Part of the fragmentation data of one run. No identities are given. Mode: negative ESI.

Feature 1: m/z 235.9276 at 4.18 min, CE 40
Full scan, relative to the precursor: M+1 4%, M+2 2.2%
m/z: 78.963 99.907 103.920 117.043 132.991 152.048 158.868 219.263
Int.: 198 209 260 201 241 209 267 1000

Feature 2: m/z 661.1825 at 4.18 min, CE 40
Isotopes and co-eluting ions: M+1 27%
m/z: 87.965 301.000 344.674 503.333
Int.: 551 1000 582 727

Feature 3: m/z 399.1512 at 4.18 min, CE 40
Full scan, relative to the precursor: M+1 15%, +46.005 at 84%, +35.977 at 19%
m/z: 83.893 129.096 237.101 300.971 301.011
Int.: 431 425 579 671 1000

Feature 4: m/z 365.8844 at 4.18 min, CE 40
m/z: 95.026 158.100 214.951 214.999 300.998
Int.: 550 483 1000 637 552

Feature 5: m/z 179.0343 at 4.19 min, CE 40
m/z: 59.013 71.013 87.008 89.024 90.924 90.997 92.995 122.959 134.987 135.045 150.953 161.046 179.036
Int.: 45 32 21 34 21 375 41 34 1000 23 124 26 89

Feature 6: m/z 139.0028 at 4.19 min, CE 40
m/z: 62.368 64.253 67.056 74.806 115.998 120.614
Int.: 1000 787 716 731 717 777

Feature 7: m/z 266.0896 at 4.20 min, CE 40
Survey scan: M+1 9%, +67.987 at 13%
m/z: 108.021 133.016 150.041 158.857 176.059 183.844 215.913 219.845 226.220 266.090
Int.: 110 254 1000 59 130 54 564 432 54 930

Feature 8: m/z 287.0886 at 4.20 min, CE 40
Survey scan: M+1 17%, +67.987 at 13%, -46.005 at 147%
m/z: 157.077 193.886 215.863 215.890 241.086
Int.: 206 147 367 1000 455

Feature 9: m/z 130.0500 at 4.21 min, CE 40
m/z: 50.775 52.358 78.239 102.743 112.408
Int.: 1000 874 859 809 977

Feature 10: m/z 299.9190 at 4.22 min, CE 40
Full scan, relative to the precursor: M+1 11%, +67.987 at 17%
m/z: 84.916 187.943 217.165 231.933 271.252
Int.: 124 193 1000 236 141

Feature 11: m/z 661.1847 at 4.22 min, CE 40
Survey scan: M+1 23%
m/z: 53.046 64.007 171.082 300.999
Int.: 158 155 164 1000

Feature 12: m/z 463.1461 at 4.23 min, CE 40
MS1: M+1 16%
m/z: 190.931 266.036 284.329 300.969 301.004 405.683
Int.: 764 538 520 739 1000 570

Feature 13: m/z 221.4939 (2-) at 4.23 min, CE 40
m/z: 53.338 61.398 62.734 70.569 78.736 83.715 92.995 94.195 152.979 153.018 158.282 158.925 174.920 192.928 202.914 217.950 218.010 288.046 300.984
Int.: 106 124 111 118 117 121 239 122 173 283 114 150 571 1000 253 148 131 135 201

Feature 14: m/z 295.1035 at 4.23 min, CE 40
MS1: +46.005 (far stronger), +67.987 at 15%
m/z: 50.009 59.013 71.013 89.024 130.983 158.979 164.928 196.042 196.845 280.901 295.104
Int.: 162 522 163 253 268 383 283 191 176 160 1000

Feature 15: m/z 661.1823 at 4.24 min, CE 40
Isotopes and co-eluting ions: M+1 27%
m/z: 66.901 67.956 193.812 300.983 358.090
Int.: 542 460 479 1000 468

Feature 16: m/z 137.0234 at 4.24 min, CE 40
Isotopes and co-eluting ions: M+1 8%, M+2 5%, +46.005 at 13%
m/z: 57.562 62.380 66.462 82.685 83.630 92.504
Int.: 764 1000 739 776 686 721

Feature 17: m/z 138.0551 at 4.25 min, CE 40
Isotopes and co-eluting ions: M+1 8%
m/z: 50.002 62.415 66.271 66.932 69.240
Int.: 603 1000 646 604 640

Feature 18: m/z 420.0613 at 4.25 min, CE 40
m/z: 96.960 184.995 233.759 234.224 381.316
Int.: 1000 437 434 430 481

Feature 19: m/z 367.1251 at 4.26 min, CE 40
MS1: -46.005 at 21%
m/z: 51.904 84.109 154.147 191.813 214.947 214.998 251.197 258.954 300.988 359.189 367.129
Int.: 429 504 477 489 1000 395 439 397 834 483 931

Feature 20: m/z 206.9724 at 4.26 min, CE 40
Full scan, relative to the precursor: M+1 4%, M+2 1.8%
m/z: 73.029 75.002 92.995 118.992 161.045 162.982 192.044 206.972
Int.: 41 151 30 614 159 1000 32 420

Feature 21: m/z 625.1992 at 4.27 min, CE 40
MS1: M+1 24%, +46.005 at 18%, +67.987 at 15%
m/z: 158.891 215.859 300.970 301.005 309.915
Int.: 111 1000 189 215 93

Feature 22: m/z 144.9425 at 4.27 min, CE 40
m/z: 62.375 62.379 63.371 92.513 119.750 121.720
Int.: 1000 462 436 460 461 515

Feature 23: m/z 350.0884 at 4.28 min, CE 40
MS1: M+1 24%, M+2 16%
m/z: 144.046 150.043 192.054 204.020 216.952 282.088 300.982 303.743
Int.: 429 379 115 110 1000 219 218 109

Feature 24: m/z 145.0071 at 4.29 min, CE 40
m/z: 52.846 56.893 61.435 72.047 86.975 120.459 133.802
Int.: 938 882 889 951 917 936 1000

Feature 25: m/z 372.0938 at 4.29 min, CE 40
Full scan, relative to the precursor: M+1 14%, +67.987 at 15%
m/z: 66.017 116.879 122.025 214.874 218.885
Int.: 507 419 975 1000 431

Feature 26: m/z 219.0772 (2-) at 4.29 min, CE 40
m/z: 55.994 62.939 75.008 82.742 85.198 89.023 90.876 135.006 146.962 149.670 153.552 154.948 157.076 170.962 172.925 172.959 172.978 182.353 190.986 216.760 219.080 301.012 310.918 311.927 368.779 434.088
Int.: 87 105 132 98 92 513 103 164 132 87 104 263 1000 168 140 259 300 111 555 775 362 194 109 91 95 104

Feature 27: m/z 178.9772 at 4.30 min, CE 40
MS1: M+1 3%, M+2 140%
m/z: 59.013 71.013 87.008 89.024 90.997 92.996 122.960 134.987 150.953 178.979
Int.: 46 25 29 26 391 36 40 1000 132 324

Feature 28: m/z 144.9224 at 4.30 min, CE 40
m/z: 53.310
Int.: 1000

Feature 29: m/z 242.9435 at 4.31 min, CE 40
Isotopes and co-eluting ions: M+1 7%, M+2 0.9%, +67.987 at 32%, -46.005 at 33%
m/z: 78.958 81.963 102.124 118.965 146.960 174.955 216.272 221.992
Int.: 22 28 28 156 810 1000 55 30

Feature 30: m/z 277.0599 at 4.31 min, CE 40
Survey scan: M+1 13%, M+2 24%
m/z: 50.626 70.308 79.863 97.372 113.519 199.154 216.456 216.502 221.508 221.531
Int.: 402 436 490 437 506 492 583 703 984 1000

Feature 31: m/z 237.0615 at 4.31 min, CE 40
m/z: 103.920 135.934 152.997 182.796
Int.: 829 600 1000 602

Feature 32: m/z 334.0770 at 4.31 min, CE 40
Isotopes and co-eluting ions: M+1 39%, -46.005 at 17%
m/z: 59.991 148.807 150.043 198.216 266.092 300.987
Int.: 392 393 684 377 984 1000

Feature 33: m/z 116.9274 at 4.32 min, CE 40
m/z: 52.737 60.634 62.353 65.621 73.795 78.169 86.218 94.759 116.927
Int.: 195 191 216 185 187 230 206 197 1000

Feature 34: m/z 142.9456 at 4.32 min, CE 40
m/z: 51.718
Int.: 1000

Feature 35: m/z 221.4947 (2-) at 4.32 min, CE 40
m/z: 61.422 63.915 88.878 98.653 111.407 153.018 173.724 174.921 192.928 202.915 217.960 235.721
Int.: 96 117 101 122 93 263 99 306 1000 146 126 105

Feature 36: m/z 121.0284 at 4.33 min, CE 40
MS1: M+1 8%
m/z: 62.446 69.629 121.029
Int.: 139 48 1000

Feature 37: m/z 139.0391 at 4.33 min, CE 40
m/z: 57.231 62.398 66.233 73.010 75.238 91.573 123.178
Int.: 459 1000 419 383 414 419 429

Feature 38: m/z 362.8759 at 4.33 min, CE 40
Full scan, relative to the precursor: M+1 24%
m/z: 99.926 114.126 130.826 158.880 158.980 214.118 300.988
Int.: 80 60 59 56 64 1000 271

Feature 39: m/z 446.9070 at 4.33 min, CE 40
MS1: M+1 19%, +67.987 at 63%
m/z: 174.957 203.085 214.064 214.100 214.120 214.125
Int.: 607 394 433 701 989 1000

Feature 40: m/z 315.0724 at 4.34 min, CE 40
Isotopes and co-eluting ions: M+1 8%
m/z: 108.021 109.029 152.011 153.020 216.106 300.973 301.005 315.072
Int.: 358 128 447 152 1000 147 142 752

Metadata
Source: Triticum aestivum
MS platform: Thermo Q Exactive HF-X Orbitrap
Preparation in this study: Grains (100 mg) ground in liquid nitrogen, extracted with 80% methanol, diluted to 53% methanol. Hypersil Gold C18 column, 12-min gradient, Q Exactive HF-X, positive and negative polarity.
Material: grain
Method: negative polarity, C18
Strain: Zhengmai 7698
Extract: 80% methanol
Sample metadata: sample source: wheat grains
Data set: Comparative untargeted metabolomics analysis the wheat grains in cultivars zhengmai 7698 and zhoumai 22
